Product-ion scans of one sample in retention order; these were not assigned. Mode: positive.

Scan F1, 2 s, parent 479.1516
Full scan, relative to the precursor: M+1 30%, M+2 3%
msms <- data.frame(mz = c(479.151, 97.011),
  intensity = c(7, 100))

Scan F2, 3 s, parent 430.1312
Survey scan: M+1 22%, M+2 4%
msms <- data.frame(mz = c(430.132, 97.011),
  intensity = c(6, 100))

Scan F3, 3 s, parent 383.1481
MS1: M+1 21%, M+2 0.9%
msms <- data.frame(mz = c(383.148, 363.142, 343.135, 210.091, 81.070),
  intensity = c(100, 14, 27, 1, 1))

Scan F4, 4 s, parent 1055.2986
msms <- data.frame(mz = c(429.091, 418.994, 416.038, 415.037, 360.029, 359.029, 356.071, 355.070, 344.977, 300.063, 299.062, 286.009, 285.010, 281.051, 240.096, 239.095, 225.043, 221.085, 167.056, 149.045, 91.058, 73.048),
  intensity = c(11, 10, 12, 17, 29, 61, 39, 73, 18, 39, 100, 9, 37, 13, 20, 75, 46, 22, 55, 31, 47, 48))

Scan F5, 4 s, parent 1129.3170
msms <- data.frame(mz = c(430.090, 429.088, 418.996, 415.037, 360.029, 359.029, 356.071, 355.070, 344.977, 300.062, 299.062, 285.010, 281.051, 240.096, 239.095, 226.044, 225.043, 221.085, 216.894, 167.056, 149.045, 91.058),
  intensity = c(11, 22, 14, 15, 42, 86, 33, 79, 16, 38, 100, 38, 16, 23, 90, 15, 58, 28, 19, 58, 27, 43))

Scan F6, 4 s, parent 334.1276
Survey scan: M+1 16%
msms <- data.frame(mz = c(334.128, 314.121, 294.115, 274.109),
  intensity = c(35, 75, 100, 3))

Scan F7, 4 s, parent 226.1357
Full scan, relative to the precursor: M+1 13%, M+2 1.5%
msms <- data.frame(mz = c(226.136, 218.774, 208.125, 184.089, 151.089),
  intensity = c(100, 1, 1, 1, 1))

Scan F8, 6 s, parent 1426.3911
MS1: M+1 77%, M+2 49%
msms <- data.frame(mz = c(703.047, 429.088, 415.037, 361.027, 360.029, 359.029, 356.071, 355.070, 344.978, 301.060, 300.064, 299.062, 285.010, 281.052, 241.091, 240.096, 239.095, 226.043, 225.043, 221.086, 167.056, 149.045),
  intensity = c(10, 15, 11, 17, 25, 66, 14, 59, 17, 10, 32, 100, 29, 13, 12, 16, 90, 13, 62, 23, 53, 34))

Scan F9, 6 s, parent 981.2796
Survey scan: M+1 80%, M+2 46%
msms <- data.frame(mz = c(430.088, 429.090, 416.037, 415.037, 360.030, 359.029, 356.070, 355.072, 344.977, 301.685, 300.062, 299.062, 285.010, 281.052, 240.095, 239.095, 225.043, 221.085, 167.056, 149.045, 91.058, 73.047),
  intensity = c(16, 21, 13, 21, 49, 74, 33, 52, 13, 18, 49, 100, 28, 15, 14, 73, 52, 23, 57, 31, 54, 44))

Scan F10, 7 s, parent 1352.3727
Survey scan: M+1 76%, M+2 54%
msms <- data.frame(mz = c(706.388, 429.088, 415.036, 361.026, 360.030, 359.030, 357.067, 356.070, 355.070, 301.060, 300.062, 299.062, 285.009, 281.052, 241.091, 240.096, 239.095, 226.042, 225.043, 221.085, 167.056, 149.046),
  intensity = c(16, 15, 16, 13, 19, 67, 19, 21, 69, 16, 26, 95, 41, 14, 12, 30, 100, 16, 72, 32, 62, 32))

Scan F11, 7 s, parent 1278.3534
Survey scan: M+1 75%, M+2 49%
msms <- data.frame(mz = c(706.495, 418.994, 415.035, 361.026, 360.028, 359.028, 356.073, 355.072, 344.975, 301.059, 300.063, 299.062, 286.010, 285.010, 281.050, 240.097, 239.095, 225.043, 221.085, 167.056, 149.045, 91.058),
  intensity = c(11, 13, 13, 16, 23, 56, 15, 57, 13, 18, 27, 100, 12, 33, 13, 17, 92, 56, 21, 51, 24, 22))

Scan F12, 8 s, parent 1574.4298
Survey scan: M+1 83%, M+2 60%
msms <- data.frame(mz = c(429.088, 415.038, 360.030, 359.029, 356.070, 355.071, 301.061, 300.062, 299.062, 286.012, 285.010, 281.052, 240.096, 239.095, 227.021, 226.043, 225.043, 221.085, 215.489, 215.462, 167.056, 149.045),
  intensity = c(12, 10, 20, 59, 14, 53, 10, 23, 100, 14, 32, 10, 13, 98, 9, 11, 79, 23, 29, 58, 67, 25))

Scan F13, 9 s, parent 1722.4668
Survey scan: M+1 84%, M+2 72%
msms <- data.frame(mz = c(712.655, 429.091, 418.993, 415.035, 360.032, 359.030, 357.068, 356.072, 355.069, 344.977, 301.061, 300.063, 299.062, 285.011, 281.052, 240.097, 239.095, 227.022, 225.043, 221.085, 167.056, 149.045),
  intensity = c(16, 17, 8, 14, 15, 60, 10, 15, 46, 13, 9, 21, 100, 27, 11, 14, 86, 10, 73, 28, 54, 23))

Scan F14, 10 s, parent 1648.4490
msms <- data.frame(mz = c(415.035, 361.025, 360.029, 359.029, 356.073, 355.070, 345.977, 344.977, 301.059, 300.063, 299.062, 285.010, 281.050, 240.096, 239.096, 226.044, 225.043, 221.084, 217.425, 217.400, 167.056, 149.045),
  intensity = c(16, 11, 17, 53, 12, 53, 9, 10, 11, 24, 91, 24, 11, 20, 100, 9, 74, 27, 42, 10, 45, 24))

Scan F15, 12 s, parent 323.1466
msms <- data.frame(mz = c(4893.551, 1124.906),
  intensity = c(100, 79))

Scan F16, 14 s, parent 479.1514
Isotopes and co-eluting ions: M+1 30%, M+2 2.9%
msms <- data.frame(mz = c(479.152, 97.011),
  intensity = c(7, 100))

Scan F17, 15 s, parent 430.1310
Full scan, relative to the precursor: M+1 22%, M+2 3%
msms <- data.frame(mz = c(430.132, 97.011),
  intensity = c(6, 100))

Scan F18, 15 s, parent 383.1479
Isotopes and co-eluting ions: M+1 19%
msms <- data.frame(mz = c(383.148, 363.142, 343.135, 210.090, 81.070),
  intensity = c(100, 14, 29, 1, 1))

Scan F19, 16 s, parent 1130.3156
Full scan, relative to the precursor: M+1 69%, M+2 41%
msms <- data.frame(mz = c(429.090, 415.036, 361.026, 360.030, 359.029, 357.068, 356.071, 355.070, 301.059, 300.062, 299.062, 285.010, 241.092, 240.096, 239.095, 226.043, 225.043, 221.084, 216.887, 167.056, 149.045, 91.058),
  intensity = c(15, 13, 26, 31, 77, 26, 32, 74, 18, 32, 100, 36, 13, 23, 88, 13, 59, 30, 18, 57, 32, 49))

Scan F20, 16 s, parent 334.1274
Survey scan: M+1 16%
msms <- data.frame(mz = c(334.128, 314.121, 294.115, 274.108),
  intensity = c(38, 77, 100, 3))

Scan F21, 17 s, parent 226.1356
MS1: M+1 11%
msms <- data.frame(mz = c(226.136, 208.124, 151.089),
  intensity = c(100, 1, 1))

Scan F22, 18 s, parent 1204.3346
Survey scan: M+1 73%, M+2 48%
msms <- data.frame(mz = c(429.092, 415.037, 361.026, 360.029, 359.029, 357.070, 356.070, 355.070, 301.061, 300.064, 299.062, 285.010, 241.092, 240.097, 239.095, 226.045, 225.043, 221.085, 217.896, 167.056, 149.045, 91.058),
  intensity = c(18, 13, 20, 22, 71, 11, 23, 57, 19, 25, 100, 30, 11, 13, 84, 12, 53, 24, 16, 55, 25, 30))

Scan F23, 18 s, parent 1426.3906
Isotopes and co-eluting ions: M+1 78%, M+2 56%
msms <- data.frame(mz = c(429.089, 418.996, 415.038, 360.030, 359.028, 357.068, 356.070, 355.070, 344.976, 301.061, 300.063, 299.062, 285.010, 281.051, 240.096, 239.095, 227.021, 226.045, 225.044, 221.085, 167.055, 149.046),
  intensity = c(15, 13, 21, 24, 69, 11, 15, 56, 12, 14, 30, 93, 28, 12, 26, 100, 10, 12, 73, 32, 65, 28))

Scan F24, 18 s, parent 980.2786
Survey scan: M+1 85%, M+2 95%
msms <- data.frame(mz = c(702.566, 429.089, 418.997, 415.091, 415.039, 359.029, 355.070, 344.976, 342.998, 341.017, 299.062, 285.009, 281.053, 268.976, 239.095, 225.043, 221.085, 167.055, 149.045, 138.036, 91.058, 73.047),
  intensity = c(8, 21, 8, 5, 23, 91, 50, 21, 6, 7, 100, 31, 12, 5, 63, 49, 21, 57, 22, 4, 42, 36))

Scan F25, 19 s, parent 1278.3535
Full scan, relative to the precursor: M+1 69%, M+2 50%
msms <- data.frame(mz = c(707.326, 415.039, 361.028, 360.029, 359.029, 357.070, 356.071, 355.070, 344.976, 301.060, 300.063, 299.062, 285.010, 281.051, 241.094, 240.096, 239.095, 225.043, 221.084, 167.056, 149.045, 91.058),
  intensity = c(20, 14, 21, 27, 64, 13, 25, 59, 16, 24, 39, 100, 32, 17, 14, 20, 95, 65, 36, 71, 25, 20))

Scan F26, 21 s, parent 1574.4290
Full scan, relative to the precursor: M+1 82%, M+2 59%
msms <- data.frame(mz = c(712.186, 429.094, 361.026, 360.028, 359.028, 356.073, 355.070, 344.976, 301.062, 300.063, 299.062, 285.012, 281.053, 240.096, 239.095, 239.070, 227.021, 226.042, 225.043, 221.085, 167.056, 149.045),
  intensity = c(23, 14, 13, 19, 54, 14, 55, 11, 10, 24, 92, 29, 17, 19, 100, 11, 10, 10, 50, 31, 59, 34))

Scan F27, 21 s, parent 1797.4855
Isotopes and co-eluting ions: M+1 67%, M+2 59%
msms <- data.frame(mz = c(415.034, 360.029, 359.028, 356.070, 355.071, 344.978, 301.639, 301.060, 300.063, 299.062, 285.008, 281.051, 241.092, 240.095, 239.095, 226.043, 225.043, 221.085, 215.479, 215.452, 167.056, 149.045),
  intensity = c(12, 18, 65, 15, 43, 17, 13, 19, 30, 91, 37, 12, 10, 22, 100, 19, 76, 29, 55, 17, 48, 33))

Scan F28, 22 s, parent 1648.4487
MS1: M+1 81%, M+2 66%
msms <- data.frame(mz = c(1310.792, 429.091, 418.994, 415.037, 360.030, 359.029, 356.070, 355.071, 300.063, 299.062, 285.011, 281.052, 241.092, 240.096, 239.095, 227.022, 226.042, 225.043, 221.085, 217.424, 167.056, 149.045),
  intensity = c(9, 13, 11, 10, 18, 70, 10, 55, 33, 97, 29, 15, 10, 22, 100, 12, 8, 71, 26, 43, 60, 27))

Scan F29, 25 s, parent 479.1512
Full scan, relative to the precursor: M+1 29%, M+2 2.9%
msms <- data.frame(mz = c(479.152, 97.011),
  intensity = c(8, 100))

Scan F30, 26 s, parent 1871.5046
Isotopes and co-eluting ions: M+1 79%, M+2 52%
msms <- data.frame(mz = c(416.040, 361.027, 360.031, 359.028, 356.072, 355.069, 344.978, 301.061, 300.063, 299.062, 285.009, 281.052, 241.093, 240.096, 239.096, 227.022, 226.043, 225.044, 221.084, 216.641, 167.056, 149.045),
  intensity = c(11, 14, 18, 48, 13, 41, 13, 11, 22, 100, 27, 10, 12, 18, 98, 13, 17, 77, 31, 48, 45, 32))

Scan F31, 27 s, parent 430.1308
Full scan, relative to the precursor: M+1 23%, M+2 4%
msms <- data.frame(mz = c(430.131, 97.011),
  intensity = c(6, 100))

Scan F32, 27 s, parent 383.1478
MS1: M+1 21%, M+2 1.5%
msms <- data.frame(mz = c(383.148, 363.142, 343.136, 210.090, 81.070),
  intensity = c(100, 14, 27, 1, 1))

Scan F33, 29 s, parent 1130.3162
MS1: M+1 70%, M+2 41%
msms <- data.frame(mz = c(429.088, 415.036, 361.028, 360.028, 359.029, 357.068, 356.072, 355.070, 344.975, 301.060, 300.063, 299.062, 285.010, 241.094, 240.096, 239.095, 225.043, 221.084, 216.899, 167.056, 149.045, 91.058),
  intensity = c(19, 13, 23, 30, 72, 23, 27, 65, 14, 21, 34, 100, 39, 13, 22, 87, 58, 31, 15, 62, 31, 55))

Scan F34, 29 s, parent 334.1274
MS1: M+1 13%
msms <- data.frame(mz = c(334.128, 314.121, 294.115, 274.109),
  intensity = c(37, 77, 100, 4))

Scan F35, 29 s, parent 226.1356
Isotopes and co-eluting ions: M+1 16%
msms <- data.frame(mz = c(226.136, 218.762, 208.124, 151.088),
  intensity = c(100, 1, 1, 1))

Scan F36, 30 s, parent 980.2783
msms <- data.frame(mz = c(702.989, 553.659, 489.269, 429.086, 418.997, 415.038, 359.029, 355.071, 344.976, 341.018, 299.062, 295.103, 285.011, 281.051, 239.095, 225.043, 221.084, 200.991, 167.056, 149.046, 91.058, 73.047),
  intensity = c(8, 4, 4, 20, 11, 23, 76, 51, 15, 7, 100, 5, 22, 15, 62, 36, 23, 4, 42, 18, 40, 39))

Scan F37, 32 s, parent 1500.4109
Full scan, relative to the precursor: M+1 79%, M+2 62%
msms <- data.frame(mz = c(706.161, 429.091, 418.995, 415.038, 360.028, 359.029, 357.067, 356.072, 355.070, 301.632, 300.062, 299.062, 285.010, 281.051, 241.094, 240.097, 239.095, 226.043, 225.043, 221.085, 167.056, 149.044),
  intensity = c(16, 11, 12, 11, 23, 51, 12, 19, 59, 13, 23, 100, 28, 11, 13, 17, 78, 11, 63, 27, 61, 24))

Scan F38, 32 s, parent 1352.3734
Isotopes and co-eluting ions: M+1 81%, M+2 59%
msms <- data.frame(mz = c(429.092, 361.026, 360.029, 359.029, 357.072, 356.072, 355.070, 301.060, 300.064, 299.062, 285.010, 281.053, 241.094, 240.096, 239.095, 226.044, 225.043, 221.086, 215.773, 215.746, 167.055, 149.045),
  intensity = c(19, 11, 27, 58, 11, 26, 63, 13, 30, 97, 36, 12, 12, 13, 100, 11, 60, 22, 30, 42, 50, 31))

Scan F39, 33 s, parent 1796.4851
msms <- data.frame(mz = c(712.653, 429.089, 415.038, 360.030, 359.029, 356.071, 355.069, 344.976, 301.059, 300.062, 299.062, 295.101, 285.010, 281.052, 240.096, 239.095, 227.022, 226.043, 225.043, 221.084, 167.056, 149.045),
  intensity = c(20, 13, 14, 16, 64, 14, 47, 21, 9, 29, 100, 9, 43, 13, 17, 97, 10, 18, 82, 29, 56, 33))

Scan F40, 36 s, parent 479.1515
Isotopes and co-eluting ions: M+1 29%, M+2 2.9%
msms <- data.frame(mz = c(479.152, 97.011),
  intensity = c(7, 100))

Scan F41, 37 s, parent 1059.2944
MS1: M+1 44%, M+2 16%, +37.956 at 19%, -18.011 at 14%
msms <- data.frame(mz = c(362.027, 361.026, 360.028, 359.025, 358.069, 357.069, 356.073, 355.069, 301.060, 300.063, 299.062, 285.009, 241.093, 240.096, 239.095, 227.042, 226.042, 225.042, 221.085, 167.056, 149.045, 91.058),
  intensity = c(48, 76, 41, 35, 43, 80, 55, 69, 98, 67, 76, 39, 61, 35, 74, 48, 34, 57, 36, 100, 34, 78))

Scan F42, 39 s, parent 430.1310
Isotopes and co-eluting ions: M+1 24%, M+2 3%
msms <- data.frame(mz = c(430.132, 97.011),
  intensity = c(7, 100))

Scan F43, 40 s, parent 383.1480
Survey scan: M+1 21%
msms <- data.frame(mz = c(383.148, 363.142, 343.136, 301.680, 210.091, 81.070),
  intensity = c(100, 14, 28, 1, 1, 1))

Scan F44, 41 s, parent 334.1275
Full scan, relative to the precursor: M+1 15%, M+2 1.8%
msms <- data.frame(mz = c(334.128, 314.121, 294.115, 274.109),
  intensity = c(35, 74, 100, 4))

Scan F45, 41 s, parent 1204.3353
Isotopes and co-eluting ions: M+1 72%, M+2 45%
msms <- data.frame(mz = c(429.091, 418.996, 415.039, 361.028, 360.031, 359.029, 357.067, 356.072, 355.070, 301.060, 300.063, 299.062, 285.010, 240.096, 239.095, 226.044, 225.043, 221.084, 218.777, 167.056, 149.045, 91.058),
  intensity = c(13, 13, 15, 23, 25, 75, 18, 24, 63, 18, 31, 100, 31, 22, 92, 13, 58, 28, 19, 58, 28, 31))

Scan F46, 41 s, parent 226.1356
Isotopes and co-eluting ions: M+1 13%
msms <- data.frame(mz = c(226.136, 208.125, 151.088),
  intensity = c(100, 1, 1))

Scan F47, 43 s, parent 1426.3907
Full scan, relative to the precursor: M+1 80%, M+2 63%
msms <- data.frame(mz = c(429.094, 418.996, 415.039, 361.027, 360.031, 359.028, 357.069, 356.071, 355.071, 344.976, 301.059, 300.064, 299.062, 295.105, 285.009, 281.052, 240.097, 239.096, 225.043, 221.084, 167.056, 149.045),
  intensity = c(12, 11, 15, 17, 22, 63, 17, 17, 43, 15, 11, 24, 100, 9, 30, 11, 12, 87, 55, 31, 55, 29))

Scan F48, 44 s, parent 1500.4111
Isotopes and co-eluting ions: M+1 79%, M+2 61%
msms <- data.frame(mz = c(707.399, 429.088, 415.035, 361.025, 360.030, 359.029, 357.069, 356.071, 355.070, 344.977, 301.061, 300.063, 299.062, 285.010, 281.051, 240.096, 239.096, 226.044, 225.044, 221.085, 167.056, 149.045),
  intensity = c(16, 11, 14, 10, 14, 67, 9, 20, 51, 14, 13, 28, 100, 35, 12, 20, 93, 14, 61, 27, 58, 29))

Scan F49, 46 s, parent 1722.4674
msms <- data.frame(mz = c(429.091, 418.993, 415.038, 361.026, 360.030, 359.029, 356.071, 355.070, 344.977, 301.682, 300.062, 299.061, 285.009, 281.051, 240.095, 239.095, 226.043, 225.043, 221.084, 215.464, 167.056, 149.045),
  intensity = c(12, 15, 13, 8, 15, 63, 12, 46, 14, 11, 26, 100, 24, 14, 15, 94, 14, 68, 29, 70, 52, 30))

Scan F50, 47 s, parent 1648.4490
msms <- data.frame(mz = c(429.090, 418.996, 415.041, 361.027, 360.028, 359.031, 356.068, 355.070, 344.977, 300.063, 299.062, 285.010, 281.050, 240.097, 239.095, 227.022, 226.043, 225.043, 221.085, 217.412, 167.056, 149.045),
  intensity = c(9, 8, 12, 14, 15, 57, 15, 60, 10, 24, 96, 30, 14, 16, 100, 12, 12, 77, 20, 45, 54, 27))

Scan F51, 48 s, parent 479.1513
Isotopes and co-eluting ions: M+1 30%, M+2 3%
msms <- data.frame(mz = c(479.152, 97.011),
  intensity = c(8, 100))

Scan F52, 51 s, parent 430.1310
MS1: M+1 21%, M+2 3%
msms <- data.frame(mz = c(430.132, 97.011),
  intensity = c(6, 100))

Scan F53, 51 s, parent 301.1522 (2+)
msms <- data.frame(mz = c(301.152, 281.147, 277.155, 261.141, 259.146, 241.133, 240.233, 229.103, 218.078, 217.345, 217.320, 201.100, 190.086, 179.053, 104.071, 97.011, 85.077, 84.081, 70.066, 60.627, 58.066, 56.050),
  intensity = c(100, 13, 25, 11, 4, 10, 10, 5, 4, 4, 16, 23, 13, 5, 7, 28, 34, 29, 18, 6, 5, 12))

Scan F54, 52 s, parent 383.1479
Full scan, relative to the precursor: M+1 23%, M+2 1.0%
msms <- data.frame(mz = c(383.148, 363.142, 343.136, 210.090, 81.071),
  intensity = c(100, 14, 29, 1, 1))

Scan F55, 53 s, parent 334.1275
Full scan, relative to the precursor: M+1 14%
msms <- data.frame(mz = c(334.128, 314.121, 294.115, 274.109),
  intensity = c(38, 78, 100, 4))

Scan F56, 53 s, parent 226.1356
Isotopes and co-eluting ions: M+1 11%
msms <- data.frame(mz = c(226.136, 208.125, 184.088, 151.088),
  intensity = c(100, 1, 1, 1))

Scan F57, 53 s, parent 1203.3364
msms <- data.frame(mz = c(430.089, 429.090, 418.996, 416.038, 415.038, 360.029, 359.029, 356.071, 355.070, 344.976, 341.018, 300.063, 299.062, 285.010, 281.052, 240.096, 239.095, 225.043, 221.085, 167.056, 149.045, 91.058),
  intensity = c(14, 20, 12, 10, 17, 27, 69, 25, 55, 14, 8, 25, 100, 33, 12, 15, 80, 60, 24, 53, 27, 28))

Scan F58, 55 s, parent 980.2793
msms <- data.frame(mz = c(542.227, 429.092, 418.999, 415.036, 359.029, 355.071, 344.978, 341.019, 299.062, 285.009, 281.052, 239.095, 225.043, 221.085, 211.767, 167.055, 149.045, 100.869, 91.058, 73.048),
  intensity = c(4, 19, 7, 18, 76, 40, 15, 9, 100, 25, 11, 62, 41, 19, 3, 42, 27, 3, 39, 30))

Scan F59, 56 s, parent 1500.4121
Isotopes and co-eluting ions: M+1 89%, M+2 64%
msms <- data.frame(mz = c(706.330, 429.091, 419.000, 361.027, 360.031, 359.028, 357.071, 356.074, 355.070, 344.978, 301.061, 300.061, 299.062, 285.010, 281.053, 240.098, 239.095, 226.044, 225.043, 221.085, 167.056, 149.045),
  intensity = c(13, 10, 10, 15, 16, 60, 10, 23, 49, 12, 9, 25, 98, 26, 10, 14, 100, 10, 63, 28, 52, 24))

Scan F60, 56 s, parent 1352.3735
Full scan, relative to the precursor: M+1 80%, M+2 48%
msms <- data.frame(mz = c(429.090, 415.038, 361.027, 360.030, 359.030, 356.071, 355.070, 344.975, 301.062, 300.063, 299.062, 285.010, 281.051, 241.093, 240.096, 239.096, 226.044, 225.043, 221.085, 218.236, 167.056, 149.045),
  intensity = c(17, 24, 15, 19, 65, 23, 63, 14, 15, 34, 100, 29, 15, 13, 17, 100, 15, 65, 31, 35, 64, 32))

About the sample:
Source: Danio rerio
Instrument: Thermo Q Exactive HF-X Orbitrap
Sample: method: reversed phase C18, positive/negative switching, lipidomics; time: 4 weeks; material: muscle; genotype: tango2 mutant; chromatography: Reversed phase; ACQUITY UPLC BEH C18 (100 x 2.1mm,1.7um)
Title: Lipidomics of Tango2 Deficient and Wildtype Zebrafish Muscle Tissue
